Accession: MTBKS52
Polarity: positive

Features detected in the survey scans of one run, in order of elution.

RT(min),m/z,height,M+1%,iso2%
17.01,525.486,2.0e1,-,-
17.01,514.506,1.5e1,-,-
17.02,591.509,4.3e1,-,-
17.02,690.626,4.3e1,-,-
17.02,158.968,4.2e1,-,-
17.02,573.466,2.8e1,-,-
17.03,565.486,3.9e1,-,-
17.03,847.607,1.6e1,-,-
17.04,589.495,3.3e1,-,-
17.04,102.132,3.1e1,-,-
17.04,875.611,2.2e1,-,-
17.05,954.523,3.1e1,-,-
17.05,355.259,2.9e1,-,-
17.06,193.152,4.2e1,-,-
17.06,549.469,3.9e1,-,-
17.06,665.599,3.7e1,-,-
17.06,303.297,3.6e1,-,-
17.06,392.293,2.7e1,-,-
17.06,182.189,3.7e1,-,-
17.06,821.464,2.0e1,-,-
17.07,595.557,5.3e1,-,-
17.07,656.555,5.0e1,-,-
17.07,611.573,3.4e1,-,-
17.07,961.509,3.0e1,-,-
17.07,444.313,2.2e1,-,-
17.07,523.471,2.0e1,-,-
17.07,359.218,1.6e1,-,-
17.08,430.883,4.6e1,-,-
17.08,535.445,4.2e1,-,-
17.08,629.520,3.7e1,-,-
17.08,742.650,3.1e1,-,-
17.08,559.444,2.8e1,-,-
17.08,933.429,2.7e1,-,-
17.08,504.412,1.9e1,-,-
17.08,536.135,1.4e1,-,-
17.08,595.433,1.3e1,-,-
17.09,649.583,5.5e1,-,-
17.09,706.648,4.7e1,-,-
17.09,575.476,4.0e1,-,-
17.09,643.535,3.8e1,-,-
